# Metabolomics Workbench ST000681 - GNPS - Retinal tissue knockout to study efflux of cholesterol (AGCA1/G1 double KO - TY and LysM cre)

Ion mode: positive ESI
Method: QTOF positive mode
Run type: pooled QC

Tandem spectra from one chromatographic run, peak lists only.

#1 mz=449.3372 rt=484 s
449.342 18
413.267 100
391.290 31
301.137 8
279.160 10
167.034 8
149.023 60
59.062 72

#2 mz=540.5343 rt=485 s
540.538 79
449.339 27
449.305 2
413.268 100
396.268 6
391.290 32
311.297 12
301.138 8
284.282 2
283.265 5
279.157 7
271.138 3
256.262 8
167.031 4
149.025 30

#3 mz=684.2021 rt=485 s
684.201 25
662.604 4
662.565 7
646.618 21
646.541 2
645.548 5
628.603 100
627.563 3
627.535 5
621.567 5
620.592 4
620.379 2
610.595 10
603.610 3
603.583 8
603.538 10
602.592 22
540.544 12
449.342 2
429.093 5
413.267 3
359.024 3
341.307 12
339.288 3
280.264 3
264.268 11
262.254 22

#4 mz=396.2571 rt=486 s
217.154 35
203.121 20
189.113 7
149.047 6
118.126 47
115.082 20
101.060 100
87.045 18
59.052 4

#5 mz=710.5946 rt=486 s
710.586 100
675.588 4
675.557 69
603.520 4
413.303 27
396.284 7
396.260 36
396.208 23
337.281 20
267.275 5
159.099 4
159.069 8

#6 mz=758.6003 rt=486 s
710.596 20
710.546 4
710.488 2
710.258 2
675.561 23
617.589 14
603.542 7
462.299 3
420.323 32
413.329 3
396.290 4
396.258 12
396.220 2
392.293 3
367.318 6
339.288 61
337.271 5
335.336 3
311.261 2
267.272 2
184.073 100

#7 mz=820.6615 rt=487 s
815.703 60
797.690 10
184.073 100
125.000 4

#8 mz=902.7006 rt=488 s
902.698 100
876.684 79
851.672 10
843.613 3
841.702 8
837.684 5
818.705 4
817.597 2
815.695 6
778.608 3
184.073 18

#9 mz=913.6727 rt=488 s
913.669 93
904.713 100
902.700 10
876.683 4
855.700 9
184.073 7

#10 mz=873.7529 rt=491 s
873.748 24
815.702 100
548.505 3
475.414 3
419.352 3
184.073 15

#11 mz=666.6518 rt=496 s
666.644 100
649.559 5
648.627 18
631.565 42
630.618 3
628.551 36
628.422 2
593.545 6
590.593 1
551.507 4
523.471 3
495.441 3
467.410 6
439.380 5
411.347 9
383.315 8
369.338 10
355.283 10
337.272 4
311.291 1
300.291 1
282.278 1
264.267 1
263.248 1
59.063 4

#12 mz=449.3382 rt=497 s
449.340 28
413.266 100
380.272 4
301.139 7
149.023 6
59.063 80

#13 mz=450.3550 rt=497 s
413.266 100
380.225 3
301.142 5
60.082 3
60.066 4
59.062 34

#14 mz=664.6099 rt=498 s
647.634 2
647.546 13
646.616 28
629.559 16
629.534 8
608.389 12
552.318 4
496.284 4
496.257 3
492.493 3
492.454 3
492.404 18
492.341 6
475.312 4
475.290 2
450.340 31
450.288 2
449.396 2
449.339 44
440.206 5
419.233 4
413.267 100
396.266 3
391.278 2
380.279 2
363.292 2
363.173 4
341.302 6
339.305 3
289.259 6
280.257 3
263.250 2
262.249 3
149.024 2

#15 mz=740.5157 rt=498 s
740.512 8
664.628 16
664.586 24
664.555 6
664.456 51
664.401 4
647.543 20
646.623 29
646.595 15
629.546 29
608.417 4
608.393 12
552.326 12
551.498 4
551.331 5
496.287 5
496.267 15
495.265 7
492.413 18
467.381 7
467.362 6
450.349 18
449.338 46
413.266 100
396.263 6
391.289 7
380.268 5
367.322 4
363.294 6
361.272 16
341.305 9
339.291 5
301.145 5
282.280 31
262.255 17
250.255 6

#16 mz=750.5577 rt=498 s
750.555 100
740.714 2
740.643 13
740.534 18
722.532 2
664.645 2
664.618 7
664.583 7
664.547 2
664.453 18
647.583 2
647.561 3
647.536 4
646.613 15
629.598 2
629.551 10
608.415 3
608.393 4
552.359 2
552.327 4
551.507 3
496.290 2
496.263 3
492.405 4
467.373 8
450.344 5
449.336 11
440.196 3
419.257 3
413.266 27
361.289 3
361.266 6
339.289 2
282.280 20
262.245 3
88.113 17

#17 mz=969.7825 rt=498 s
969.785 50
851.695 100
829.717 69
792.625 19
668.633 9

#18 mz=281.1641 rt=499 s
281.167 2
207.092 3
151.028 19
150.026 15
149.023 100
121.028 9

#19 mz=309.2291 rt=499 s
309.229 4
281.198 3
281.163 4
207.089 10
206.087 4
151.027 79
150.026 57
149.023 100
123.033 3
122.029 2
59.052 3

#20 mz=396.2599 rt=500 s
396.265 44
384.337 43
384.311 11
384.288 12
384.230 5
379.239 11
367.270 73
366.363 13
366.265 100
366.227 5
366.186 4
366.174 4
366.097 6
351.235 4
324.331 11
324.200 9
309.221 4
307.208 6
307.180 4
302.146 14
289.205 4
279.097 24
233.169 3
219.053 4
217.152 4
217.111 4
207.098 4
187.099 6
175.132 11
159.103 3
129.051 6
118.121 11
117.096 4
101.061 17
88.113 8
59.064 4

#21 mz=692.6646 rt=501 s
692.667 21
656.594 56
634.615 7
616.606 19
579.532 25
414.269 16
413.267 100
302.143 4
301.140 39
262.254 3
59.063 5

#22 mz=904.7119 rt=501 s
904.721 100
870.700 89
869.729 3
834.683 92
184.072 21

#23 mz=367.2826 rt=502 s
337.216 7
301.141 97
89.116 36
88.113 100

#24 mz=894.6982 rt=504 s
894.702 29
880.717 100
812.651 15
794.687 11
632.636 5
580.539 5
579.533 7
184.072 17

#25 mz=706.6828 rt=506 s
706.683 100
680.666 56
680.560 6
670.614 76
663.453 15
648.631 2
630.622 8
607.392 5
604.612 2
603.532 2
575.506 5
551.325 3
547.471 3
519.448 2
495.272 4
463.380 3
435.344 2
409.330 2
407.317 5
383.316 9
381.301 7
59.063 17

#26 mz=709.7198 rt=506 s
709.719 44
706.685 100
706.601 5
706.570 6
680.660 39
680.591 15
670.612 52
663.460 9
630.627 6
622.622 3
607.392 2
604.602 7
575.507 3
551.330 3
547.466 2
495.266 2
383.315 4
381.301 2
88.112 19

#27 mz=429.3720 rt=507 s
429.370 40
426.306 8
426.265 2
413.334 2
413.265 100
409.285 7
396.273 2
380.278 4
301.142 6
205.122 3
165.090 13
163.111 3

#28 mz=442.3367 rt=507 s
442.339 11
429.372 60
429.336 3
429.240 8
426.320 4
426.299 9
426.266 2
426.232 3
425.312 14
413.267 100
409.279 5
409.257 2
380.272 5
301.142 6
279.151 2
233.174 3
205.120 3
191.106 2
175.134 5
165.090 20
163.114 4
117.090 2
59.051 2

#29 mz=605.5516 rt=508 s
605.551 100
603.622 1
587.591 1
586.595 4
574.594 1
442.334 1
429.375 4
425.311 1
413.266 6
368.388 1
282.276 1
267.266 1
265.263 3
264.269 10
254.247 2
252.270 1
250.252 1
237.239 2
236.237 16
224.234 1
135.115 1

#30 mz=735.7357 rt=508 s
735.735 14
698.611 59
680.598 2
663.570 12
645.542 42
605.558 5
369.352 100
295.226 6
277.215 3
259.243 2
243.210 3
161.130 3
88.112 6

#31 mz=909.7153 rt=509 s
909.717 100
874.693 3
735.734 13
735.617 1
735.570 3
735.532 2
698.605 29
698.501 1
680.588 1
663.573 4
645.548 15
630.625 2
605.546 3
369.351 30
335.220 1
295.228 1
277.214 1
184.071 1

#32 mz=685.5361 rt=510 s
685.536 34
666.609 31
663.641 4
663.566 8
663.489 3
663.457 15
649.571 3
648.645 3
645.632 11
631.567 100
607.386 4
551.511 2
495.267 5
492.397 2
383.331 6
369.349 18
367.323 12
341.304 3
339.290 12
337.272 5
278.284 3

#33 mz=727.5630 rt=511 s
727.564 34
703.567 100
685.628 10
685.539 8
666.608 5
663.450 2
631.569 15
369.351 3
359.219 2
335.218 8

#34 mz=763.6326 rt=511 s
763.627 27
739.629 83
739.517 2
727.565 59
727.513 4
703.564 100
685.624 11
685.542 8
666.602 3
631.571 9
631.547 4
370.358 6
369.353 4
359.220 3
59.063 3

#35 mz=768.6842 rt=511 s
768.681 21
764.244 3
764.174 2
763.746 4
763.635 23
763.601 9
763.573 4
763.537 5
763.480 2
763.212 4
739.631 70
739.539 2
727.559 50
727.492 3
703.559 100
703.469 2
685.663 3
685.624 6
685.544 7
685.517 3
685.426 3
666.623 4
663.454 3
645.573 2
631.565 14
370.358 5
369.352 6
359.219 4
335.217 3
184.073 5
88.113 5

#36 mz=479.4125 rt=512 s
451.343 3
451.227 3
451.198 2
391.286 42
279.161 11
167.035 10
149.023 100
89.116 23
88.113 94

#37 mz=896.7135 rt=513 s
896.721 14
856.718 100
856.609 2
838.722 3
782.577 16
758.574 10
758.228 19
671.612 9
503.109 2
184.072 18

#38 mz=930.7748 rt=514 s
930.769 100
896.716 21
895.742 18
877.735 5
856.713 86
838.698 2
782.576 10
771.614 5
758.570 8
758.224 14
671.622 5
639.496 2
615.499 7
613.484 11
603.541 2
601.521 9
577.520 2
184.073 8

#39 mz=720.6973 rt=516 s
720.697 10
694.680 81
694.544 16
684.622 37
676.656 2
673.629 11
673.569 3
670.617 15
668.655 6
658.606 2
650.639 3
618.616 3
579.535 100
59.062 2

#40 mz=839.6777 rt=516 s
839.666 76
720.729 2
720.702 13
720.645 2
720.621 3
720.566 7
720.535 4
694.679 76
694.591 3
694.541 15
684.630 28
684.528 3
676.654 3
673.632 10
673.581 3
670.613 16
668.653 7
659.640 2
658.600 2
650.642 3
619.630 3
618.614 3
579.535 100
407.266 2
369.353 2
